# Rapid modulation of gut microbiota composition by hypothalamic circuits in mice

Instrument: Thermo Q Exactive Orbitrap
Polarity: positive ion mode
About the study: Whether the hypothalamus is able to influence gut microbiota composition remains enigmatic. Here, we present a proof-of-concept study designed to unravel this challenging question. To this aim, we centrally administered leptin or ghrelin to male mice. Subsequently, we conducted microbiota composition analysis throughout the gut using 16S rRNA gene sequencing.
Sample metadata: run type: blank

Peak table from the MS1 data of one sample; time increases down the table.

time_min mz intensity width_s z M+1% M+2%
16.48 170.0811 2.6e4 58 - - -
16.48 228.1341 2.5e4 161 - - -
16.48 196.1079 2.4e4 42 - - -
16.48 392.3153 2.2e4 26 - - -
16.48 156.0654 2.0e4 54 - - -
16.48 314.2686 1.8e4 32 - - -
16.53 185.1272 1.5e5 16 - - -
16.53 110.0201 8.6e4 125 - - -
16.53 175.1190 5.1e4 13 - - -
16.53 141.9833 4.0e4 436 - - -
16.53 184.9330 2.4e4 35 - - -
16.53 170.1286 1.8e4 22 - - -
16.69 79.0431 1.1e5 16 - - -
16.69 132.0655 7.6e4 54 - - -
16.69 198.0042 2.6e4 147 - - -
16.69 277.9099 1.6e4 29 - - -
16.74 84.0574 4.0e5 74 - - -
16.74 156.0720 3.2e5 22 - - -
16.74 176.1134 2.7e5 26 - - -
16.74 120.0807 2.6e5 35 1 16 -
16.74 125.0759 1.8e5 26 - - -
16.74 146.0811 1.7e5 32 - - -
16.74 106.0499 1.4e5 35 - - -
16.74 162.0760 1.2e5 32 - - -
16.74 148.0604 7.5e4 26 - - -
16.74 180.0868 6.7e4 26 - - -
16.74 133.0317 5.1e4 26 - - -
16.74 110.0571 4.7e4 16 - - -
16.74 117.0658 3.2e4 74 - - -
16.74 335.8799 3.2e4 231 - - -
16.74 215.9796 2.7e4 289 - - -
16.74 133.0607 2.5e4 170 - - -
16.74 136.1121 2.2e4 164 - - -
16.74 214.1185 2.1e4 80 - - -
16.80 83.0797 5.8e4 35 - - -
16.85 123.9407 3.2e5 452 - - -
16.85 203.1389 6.6e4 42 - - -
16.85 96.0574 4.7e4 161 - - -
16.85 192.1018 2.9e4 138 - - -
16.85 195.0054 2.6e4 225 - - -
16.85 148.0426 2.5e4 100 - - -
16.85 114.1276 2.3e4 48 - - -
16.85 351.8540 2.1e4 38 - - -
16.85 132.9872 2.0e4 32 - - -
16.85 112.0757 1.9e4 22 - - -
16.85 116.0817 1.8e4 86 - - -
16.85 172.1079 1.8e4 87 - - -
16.85 173.1284 1.7e4 35 - - -
16.85 192.1083 1.5e4 22 - - -
16.90 182.0811 1.0e5 167 - - -
16.90 114.0620 8.3e4 83 - - -
16.90 114.0703 8.3e4 67 - - -
16.90 110.0270 3.2e4 26 - - -
16.90 252.8998 3.0e4 247 - - -
16.90 180.0217 2.6e4 199 - - -
16.90 174.9533 2.5e4 414 - - -
16.90 154.0722 2.4e4 106 - - -
16.90 121.0760 2.1e4 22 - - -
16.90 396.3100 2.1e4 42 - - -
16.90 133.0975 2.0e4 22 - - -
16.90 128.1433 1.8e4 13 - - -
16.96 72.0809 2.9e5 45 - - -
16.96 91.0583 2.2e5 13 - - -
16.96 94.0621 1.6e5 26 - - -
16.96 147.1127 1.0e5 32 - - -
16.96 91.0520 6.0e4 19 - - -
16.96 77.0364 3.1e4 19 - - -
16.96 138.1157 2.5e4 26 - - -
16.96 196.0038 2.3e4 141 - - -
16.96 134.9664 2.2e4 103 - - -
16.96 172.0968 2.1e4 32 - - -
16.96 158.0811 2.0e4 129 - - -
16.96 186.0872 1.7e4 42 - - -
17.01 155.1269 1.2e5 26 - - -
17.01 321.8839 2.9e4 70 - - -
17.01 168.0655 2.0e4 38 - - -
17.01 225.8810 1.8e4 29 - - -
17.01 182.1539 1.7e4 51 - - -
17.06 204.0867 1.9e4 45 - - -
17.12 182.1387 2.2e4 70 - - -
17.17 293.8956 5.7e4 241 - - -
17.17 139.9146 3.2e4 257 - - -
17.17 145.1083 2.2e4 48 - - -
17.17 209.1382 2.2e4 38 - - -
17.17 65.0130 2.2e4 55 - - -
17.17 164.9300 2.0e4 42 - - -
17.17 441.3393 1.7e4 35 - - -
17.22 83.0629 3.1e5 29 - - -
17.22 106.9506 2.3e4 222 - - -
17.22 181.0970 2.3e4 295 - - -
17.22 210.1236 2.0e4 32 - - -
17.22 168.1131 1.9e4 32 - - -
17.22 158.9124 1.8e4 45 - - -
17.28 230.9148 4.0e4 254 - - -
17.33 68.0451 2.0e4 19 - - -
17.33 83.0216 1.9e4 65 - - -
17.38 114.0720 2.7e4 32 - - -
17.54 132.0768 1.5e5 13 - - -
17.54 114.0701 7.7e4 90 - - -
17.54 156.1131 2.5e4 51 - - -
17.54 308.8610 1.5e4 32 - - -
17.60 83.0579 3.0e5 36 - - -
17.60 80.0325 2.1e4 32 - - -
17.60 139.0946 1.8e4 29 - - -
17.60 378.8729 1.7e4 42 - - -
17.60 200.9722 1.7e4 13 - - -
17.65 81.0497 1.3e4 16 - - -
17.71 147.1153 2.0e4 20 - - -
17.71 225.1232 1.5e4 26 - - -
17.76 175.1076 4.9e4 23 - - -
17.76 217.1545 3.4e4 20 - - -
17.76 124.0393 2.2e4 45 - - -
17.76 129.1046 1.9e4 23 - - -
17.76 231.1702 1.6e4 39 - - -
17.82 223.8838 2.6e4 132 - - -
17.82 202.1437 2.4e4 180 - - -
17.82 168.1382 1.8e4 42 - - -
17.82 75.0634 1.4e4 32 - - -
17.87 83.0803 1.3e5 13 - - -
17.93 115.0696 3.8e5 19 - - -
17.93 90.0942 3.6e4 26 - - -
17.93 218.9809 2.5e4 122 - - -
17.93 200.1029 2.3e4 123 - - -
17.93 196.1080 2.0e4 58 - - -
17.93 145.1083 2.0e4 19 - - -
17.93 132.9872 1.9e4 55 - - -
17.93 146.0600 1.7e4 23 - - -
17.98 82.0527 4.6e4 215 - - -
17.98 199.9171 3.5e4 212 - - -
17.98 134.0712 2.6e4 161 - - -
17.98 159.1240 2.5e4 26 - - -
17.98 154.0862 2.1e4 132 - - -
17.98 195.1492 1.8e4 55 - - -
17.98 182.1539 1.8e4 55 - - -
17.98 140.1433 1.5e4 36 - - -
17.98 396.3104 1.3e4 29 - - -
18.03 88.1120 2.5e5 783 - - -
18.03 135.0028 7.2e4 145 - - -
18.03 257.9336 3.3e4 148 - - -
18.03 81.0649 3.2e4 68 - - -
18.03 164.9672 2.5e4 215 - - -
18.03 124.1121 2.4e4 94 - - -
18.03 115.1229 2.3e4 222 - - -
18.03 192.1381 2.0e4 23 - - -
18.03 183.1126 1.8e4 23 - - -
18.09 83.0812 1.1e5 36 - - -
18.09 301.8846 2.2e4 247 - - -
18.09 304.8937 2.1e4 61 - - -
18.09 163.1328 2.1e4 87 - - -
18.09 164.9299 1.9e4 45 - - -
18.09 211.9463 1.6e4 55 - - -
18.14 113.1073 2.2e4 235 - - -
18.14 114.0997 2.1e4 68 - - -
18.14 184.1080 1.8e4 78 - - -
18.14 156.0654 1.8e4 42 - - -
18.19 110.0559 2.3e4 61 - - -
18.19 209.0518 2.2e4 87 - - -
18.19 138.1157 2.1e4 55 - - -
18.19 611.5428 2.0e4 29 - - -
18.19 121.0831 2.0e4 45 - - -
18.19 156.1130 1.9e4 39 - - -
18.19 351.8537 1.8e4 23 - - -
18.25 102.0549 3.5e5 453 - - -
18.25 72.0809 3.1e5 61 - - -
18.25 61.0287 3.0e5 241 - - -
18.25 76.0757 2.0e5 437 - - -
18.25 115.0632 1.8e5 536 - - -
18.25 126.0549 1.5e5 276 - - -
18.25 118.0661 1.1e5 13 - - -
18.25 177.1022 1.1e5 13 - - -
18.25 112.0870 8.6e4 549 - - -
18.25 116.1070 8.3e4 479 - - -
18.25 110.0600 7.9e4 203 - - -
18.25 162.0760 7.0e4 39 - - -
18.25 160.0756 6.2e4 35 - - -
18.25 161.1072 5.3e4 16 - - -
18.25 111.0441 5.0e4 16 - - -
18.25 120.0948 4.7e4 77 - - -
18.25 73.0761 4.0e4 22 - - -
18.25 106.0685 3.8e4 96 - - -
18.25 180.0873 3.6e4 77 - - -
18.25 159.1127 3.3e4 254 - - -
18.25 160.0968 3.0e4 126 - - -
18.25 170.0811 2.9e4 61 - - -
18.25 217.1545 2.8e4 74 - - -
18.25 188.1393 2.7e4 437 - - -
18.25 174.1489 2.7e4 19 - - -
18.25 145.0971 2.6e4 100 - - -
18.25 174.1124 2.5e4 151 - - -
18.25 295.2263 2.4e4 55 - - -
18.25 128.1433 2.4e4 65 - - -
18.25 133.0970 2.3e4 68 - - -
18.25 214.1184 2.3e4 26 - - -
18.25 139.1230 2.2e4 235 - - -
18.25 392.3152 2.1e4 100 - - -
18.25 152.0540 2.1e4 39 - - -
18.25 184.9330 1.9e4 116 - - -
18.25 168.0253 1.8e4 48 - - -
18.25 168.1019 1.7e4 65 - - -
18.25 168.1130 1.7e4 68 - - -
